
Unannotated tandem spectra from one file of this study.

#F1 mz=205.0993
strong (>30%): 154.097
medium (5-30%): 155.099
